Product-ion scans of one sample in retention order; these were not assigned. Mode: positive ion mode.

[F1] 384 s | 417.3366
67.0549:12 69.0704:27 79.0547:11 81.0704:60 83.0861:15 93.0703:41 95.0859:100 105.0702:23 107.0859:66 109.1014:67 119.0856:43 121.1013:61 123.1171:37 133.1013:34 135.1169:86 145.1013:23 147.1168:46 149.1324:41 157.1012:10 159.1169:45 161.1325:47 163.1116:10 163.1480:35 173.1329:21 175.1479:25 177.1274:39 179.1433:10 189.1633:16 191.1431:13 191.1794:43 195.1381:23 201.1642:10 203.1793:23 217.1951:14 399.3262:10 417.3360:14

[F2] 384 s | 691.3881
347.0945:4 529.3350:83 530.3389:10 691.3876:100

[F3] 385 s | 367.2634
55.0549:23 67.0549:42 69.0705:34 79.0546:23 81.0704:78 91.0546:29 93.0702:85 95.0496:39 95.0859:89 97.0650:25 105.0702:65 107.0858:71 109.1014:70 119.0857:100 121.1014:84 123.1169:24 131.0856:65 133.1012:78 135.0804:25 135.1168:31 143.0856:35 145.1012:79 147.1170:31 157.1012:57 159.1167:52 161.0959:51 161.1324:22 169.1013:22 171.1165:37 173.1324:41 175.1488:26 185.1322:26 187.1479:22 197.1326:24 199.1474:23 209.1329:21

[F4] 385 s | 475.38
57.0706:3 58.0658:9 60.0814:5 95.0859:4 144.1019:11 236.1492:100 237.1525:19 333.2034:5 456.3684:7 457.3716:5 475.3817:6

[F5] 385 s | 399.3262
63.8969:11 63.9008:12 67.0548:10 69.0705:18 81.0704:44 83.0860:10 93.0703:26 95.0860:100 97.1016:9 101.0601:9 105.0703:16 107.0860:47 109.1015:58 119.0858:28 121.1015:55 123.1171:26 133.1014:32 135.1170:61 137.1325:14 145.1012:11 147.1170:40 149.1326:48 159.1168:21 161.1325:28 163.1483:19 173.1330:17 175.1483:17 177.1277:27 189.1639:22 191.1434:14 191.1796:63 195.1383:15 203.1799:22 217.1946:14 381.3149:13 399.3286:16

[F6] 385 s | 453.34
64.0913:11 67.0549:5 69.0706:10 81.0704:18 83.0861:5 93.0703:12 95.0860:23 105.0702:11 107.0860:16 109.1015:18 114.0916:6 119.0858:16 121.1015:17 123.1171:9 133.1014:17 135.1169:15 145.1013:11 147.1170:11 149.1329:6 157.1011:9 159.1173:11 161.1328:10 171.1171:7 173.1324:8 175.1116:8 175.1481:14 187.1480:9 189.1637:13 201.1637:7 205.1586:6 213.1637:6 215.1436:5 233.1534:7 299.2011:10 435.3269:24 453.3373:100

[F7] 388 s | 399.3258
67.0546:14 69.0703:25 81.0702:58 83.0859:15 85.0651:12 93.0700:35 95.0857:100 97.1012:11 105.0699:28 107.0856:66 109.1012:63 119.0855:32 121.1011:63 123.1166:28 125.0958:11 133.1010:36 135.1166:60 137.1321:15 145.1010:21 147.1165:43 149.1323:45 159.1164:27 161.1320:36 163.1477:16 173.1321:20 175.1477:23 177.1272:17 187.1473:13 189.1635:22 191.1426:15 191.1789:51 201.1633:12 203.1788:22 217.1947:17 296.2931:13 399.3276:14

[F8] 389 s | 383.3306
63.9220:21 67.0548:18 69.0703:24 81.0703:76 83.0860:12 85.0651:14 93.0702:41 95.0858:99 105.0700:62 107.0856:60 109.1013:65 119.0855:89 121.1011:72 123.1168:30 133.1010:53 135.1166:61 137.1320:19 145.1008:19 147.1165:52 149.1322:65 159.1165:34 161.1321:100 163.1478:41 173.1320:20 175.1479:54 177.1635:13 187.1480:18 189.1633:30 191.1790:62 201.1636:16 203.1793:23 215.1791:13 217.1948:14 257.2256:17 365.3200:12 383.3319:18

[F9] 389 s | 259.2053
63.9014:9 69.0704:16 71.0496:9 81.0703:21 83.0859:11 93.0701:18 95.0858:35 105.0699:23 107.0857:25 109.0648:12 109.1014:25 119.0855:28 121.1012:23 123.1167:11 131.0854:18 133.1010:27 135.1165:11 143.0853:11 145.1010:42 147.1166:23 149.0959:11 149.1322:10 157.1008:20 159.1165:46 161.1322:19 171.1165:23 173.1322:28 175.1475:11 185.1324:25 189.1276:11 199.1479:24 201.1634:100 203.1433:10 215.1789:14 241.1945:38 259.2053:61

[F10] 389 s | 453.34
67.0548:27 69.0704:50 81.0702:67 83.0858:24 93.0702:58 95.0858:100 105.0701:43 107.0857:83 109.1013:100 114.0915:26 119.0855:72 121.1012:84 123.0804:23 123.1170:42 133.1010:62 135.1167:53 145.1011:46 147.1167:47 149.0959:24 149.1324:32 157.1007:35 159.1166:54 161.1321:37 171.1165:23 173.1323:40 175.1114:31 175.1480:24 185.1319:30 187.1482:40 189.1635:36 199.1478:26 201.1632:25 215.1429:26 233.1535:26 435.3287:29 453.3409:67

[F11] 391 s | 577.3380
55.0549:32 67.0549:29 69.0341:28 69.0705:48 81.0704:48 83.0860:32 93.0702:41 95.0859:59 97.1016:34 105.0338:100 105.0702:33 107.0858:53 109.1014:31 119.0857:33 121.1013:38 131.0856:25 133.1013:46 135.0803:21 135.1167:24 143.0857:25 145.1011:44 147.0802:18 147.1169:24 149.0960:18 157.1012:29 159.0803:18 159.1167:24 161.0961:34 169.1010:19 171.1165:20 173.0960:25 175.1116:26 185.0963:18 199.1120:21 203.1071:21 211.1116:20

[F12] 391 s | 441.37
67.0548:17 69.0704:28 71.0861:18 81.0703:67 83.0860:16 89.0601:16 93.0702:35 95.0858:100 97.0651:19 102.0915:20 105.0701:19 107.0856:63 109.1013:92 111.0805:14 119.0855:50 121.0646:22 121.1011:69 123.1168:53 133.1011:42 135.1167:59 137.1322:24 145.1012:24 147.1166:45 149.1323:40 159.1167:35 161.1321:39 163.1480:28 173.1321:23 175.1479:31 187.1482:23 189.1635:41 191.1790:32 201.1638:20 203.1787:24 207.1740:16 215.1792:17

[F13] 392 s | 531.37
55.0548:5 67.0549:5 69.0704:7 79.0546:6 81.0704:15 83.0859:6 89.0599:5 93.0703:11 95.0858:17 105.0701:7 107.0856:10 109.1014:7 114.0916:6 119.0856:6 121.1010:9 133.1012:8 135.1169:7 145.1006:6 147.1167:5 191.1037:9 193.1198:11 195.0991:47 261.1465:7 262.1498:5 263.1617:9 277.1775:8 279.1560:5 329.2078:5 330.2114:8 331.2238:8 361.2350:14 415.2816:7 431.2753:19 499.3376:15 513.3570:10 531.3656:100

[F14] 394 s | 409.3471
69.0705:22 81.0704:53 83.0860:14 85.0653:74 93.0703:28 95.0859:100 105.0702:29 107.0858:52 109.1014:74 119.0858:47 121.1013:61 123.1170:36 133.1012:43 135.1169:61 137.1324:26 145.1012:42 147.1167:51 149.1325:40 159.1167:42 161.1324:60 163.1480:22 171.1165:17 173.1324:32 175.1482:34 177.1637:16 185.1326:14 187.1481:53 189.1636:39 191.1794:56 199.1481:18 201.1637:55 203.1794:42 213.1635:15 217.1950:21 391.3371:16 409.3481:17

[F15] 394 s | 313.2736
55.0550:8 57.0342:31 57.0706:100 67.0549:13 69.0705:18 71.0861:78 81.0704:28 83.0860:20 85.1016:45 89.0602:6 93.0702:4 95.0859:43 97.1016:12 103.0758:5 107.0859:4 109.1014:19 121.1012:4 123.1169:7 159.1164:3 257.2470:3 313.2756:11

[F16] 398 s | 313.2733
55.0549:11 57.0342:35 57.0705:100 67.0548:18 69.0704:21 71.0861:79 81.0703:29 83.0859:24 85.1016:47 89.0600:8 93.0699:6 95.0858:43 97.1014:12 103.0754:5 105.0699:4 107.0856:6 109.1014:21 119.0855:4 121.1011:7 123.1168:9 133.1011:4 135.1165:5 137.1321:3 145.1012:4 147.1164:6 149.1326:3 159.1163:6

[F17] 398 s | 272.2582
55.0549:35 57.0705:52 67.0547:20 69.0704:100 71.0861:37 79.0548:12 81.0703:34 83.0859:95 85.1016:15 86.0604:10 93.0701:23 95.0858:35 97.0651:18 97.1014:64 100.0759:15 105.0702:11 107.0856:24 109.1014:23 111.0806:11 111.1169:18 114.0917:15 119.0856:14 121.1014:20 123.1171:12 133.1011:9 135.1168:17 145.1012:15 147.0803:8 147.1168:9 149.0598:11 149.1322:11 159.1169:9 161.0959:26 171.1169:8 175.1118:9 245.1891:9

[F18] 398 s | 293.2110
55.0549:10 67.0548:74 69.0704:13 79.0547:11 81.0703:100 83.0859:14 91.0546:6 93.0702:17 95.0496:6 95.0858:88 97.0651:5 97.1015:6 105.0700:10 107.0857:18 109.0650:5 109.1013:46 119.0856:11 121.1012:18 123.0807:5 123.1168:18 131.0853:9 133.1012:10 135.1167:13 137.0959:5 137.1325:6 145.1010:9 147.1168:9 149.0960:10 149.1322:8 151.1119:6 159.1168:9 163.1112:9 173.1323:8 177.1271:5 275.2000:7 293.2093:5

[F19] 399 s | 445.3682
67.0549:12 69.0705:27 81.0704:40 83.0860:17 85.0652:12 93.0702:30 95.0859:71 105.0702:20 107.0858:48 109.1014:53 111.0806:13 119.0857:45 121.1014:42 123.1170:26 125.0963:13 133.1012:70 135.1168:58 137.1323:16 145.1013:30 147.1168:100 149.1325:25 151.1120:15 159.1168:25 161.1325:37 163.1481:33 173.1324:28 175.1483:33 177.1642:12 187.1480:38 189.1637:68 191.1796:18 201.1637:36 203.1795:53 207.1743:39 215.1795:28 409.3475:15

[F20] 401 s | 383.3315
57.0706:13 67.0549:23 69.0705:23 71.0861:11 81.0339:18 81.0704:63 83.0861:17 85.0653:22 93.0703:32 95.0859:84 97.1014:12 105.0702:81 107.0858:57 109.1015:60 119.0857:63 121.1014:52 123.1170:29 133.1012:39 135.1169:44 137.1326:22 145.1013:20 147.1168:38 149.1325:38 151.0755:16 159.1169:32 161.1324:100 163.1482:28 173.1324:20 175.1480:33 177.1639:14 187.1483:17 189.1637:23 191.1792:29 201.1638:17 203.1796:16 383.3351:16

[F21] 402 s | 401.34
57.0706:17 67.0548:13 69.0704:17 71.0861:13 73.0653:13 81.0704:35 83.0860:14 93.0702:26 95.0859:84 105.0701:16 107.0858:56 109.0650:12 109.1014:64 119.0856:33 121.1013:79 123.1169:47 133.1012:34 135.1168:100 137.0959:11 137.1324:22 147.1167:39 149.1324:41 151.1118:25 153.1273:11 161.1324:37 163.1480:34 165.1273:26 175.1480:35 177.1637:16 179.1428:28 189.1637:25 191.1793:40 193.1588:27 203.1794:40 217.1951:21 383.3304:15

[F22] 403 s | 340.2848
55.0550:33 57.0342:13 57.0706:30 60.0451:100 67.0548:29 69.0705:80 71.0861:19 79.0548:11 81.0704:59 83.0860:73 93.0703:22 95.0860:70 97.0652:11 97.1016:58 105.0703:11 107.0859:24 109.1014:43 111.1170:20 119.0858:18 121.1013:29 123.1171:21 133.1011:25 135.1168:25 137.0960:16 142.1590:39 147.1168:26 149.1325:15 154.1227:13 161.1324:14 172.1332:16 175.1482:10 245.2261:11 263.2363:11 280.2634:37 298.2741:72 340.2849:33

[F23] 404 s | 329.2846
69.0706:56 81.0706:60 83.0862:22 93.0705:38 95.0861:100 99.0810:32 105.0704:30 107.0861:60 109.1017:77 119.0860:47 121.1016:80 123.1173:38 133.1015:54 135.1172:46 145.1014:33 147.1171:52 149.1329:43 159.1172:51 161.1329:56 163.1487:30 173.1329:52 175.1485:45 177.1638:23 187.1485:32 189.1643:37 199.1484:21 201.1645:35 203.1801:37 213.1640:25 215.1798:46 229.1957:25 243.2114:20 255.2114:27 271.2425:43 311.2736:41 329.2849:28

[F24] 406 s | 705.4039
63.8849:3 347.0947:4 543.3507:83 544.3542:12 705.4033:100

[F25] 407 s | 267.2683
55.0550:17 57.0706:100 67.0549:32 69.0705:22 71.0861:63 81.0704:41 83.0860:22 85.1017:31 95.0859:64 96.0893:3 97.1015:14 109.1014:22 111.1171:4 123.1170:7

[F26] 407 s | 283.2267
55.0550:47 57.0706:56 67.0549:22 69.0705:100 71.0861:38 79.0547:30 81.0704:51 83.0860:62 85.0653:17 85.1017:25 93.0703:56 95.0860:63 97.0652:42 97.1016:60 107.0859:53 109.1015:39 111.0442:14 111.0807:45 111.1173:24 121.1014:56 123.1170:20 125.0599:32 125.0962:18 129.0547:20 135.1169:54 139.0755:25 139.1118:18 149.1327:23 153.0910:17 153.1274:22 163.1117:13 167.1431:36 181.1222:12 195.1385:16 237.2209:22 265.2179:15

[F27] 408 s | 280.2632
55.0549:22 57.0706:24 67.0548:59 69.0704:52 71.0861:12 79.0547:8 81.0703:93 83.0860:47 93.0701:18 95.0859:100 97.0652:10 97.1014:33 100.0758:9 105.0702:10 107.0857:22 109.1014:53 111.0805:10 111.1170:12 114.0915:11 119.0856:14 121.1012:18 123.1170:29 125.0964:7 128.1071:8 133.1011:18 135.1168:17 137.1324:11 147.1165:18 149.1322:9 151.1478:8 161.1323:14 163.1483:9 175.1480:8 245.2263:17 263.2368:14 280.2634:7

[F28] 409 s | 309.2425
55.0549:13 57.0705:9 67.0549:33 69.0705:22 71.0861:100 79.0548:35 81.0704:60 83.0495:11 83.0861:17 91.0547:21 93.0703:71 95.0497:7 95.0859:48 97.0650:13 97.1016:8 99.0808:57 105.0701:19 107.0494:9 107.0858:38 109.0651:6 109.1016:20 119.0858:21 121.1014:43 133.1012:21 135.1168:50 137.0962:9 145.1010:12 147.1171:9 149.1327:12 151.1118:29 153.1276:8 157.1013:6 161.1327:22 163.1116:12 179.1431:79 277.2166:12

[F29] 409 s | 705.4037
347.0942:5 543.3509:85 544.3542:14 705.4034:100

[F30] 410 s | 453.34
67.0549:10 69.0706:17 81.0705:23 83.0860:10 93.0703:15 95.0860:44 105.0703:11 107.0857:26 109.1016:36 114.0919:9 119.0858:25 121.1014:34 123.1170:16 133.1012:22 135.1169:26 137.1330:9 145.1013:21 147.1168:18 149.1328:13 157.1014:8 159.1174:16 161.1328:16 173.1328:18 175.1485:26 177.1635:13 185.1332:11 187.1484:15 189.1640:20 199.1483:15 201.1640:12 213.1651:8 215.1443:8 217.1588:36 425.3419:19 435.3264:20 453.3383:100

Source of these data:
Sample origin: Euphorbiaceae
Instrument: Q-Exactive Plus
Preparation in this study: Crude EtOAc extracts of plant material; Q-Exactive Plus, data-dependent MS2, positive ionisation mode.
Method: Q-Exactive Plus, ddMS2, positive mode
Material: plant crude extract
Setting: New Caledonia
Extract: ethyl acetate
Data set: New Caledonian Euphorbiaceae part1
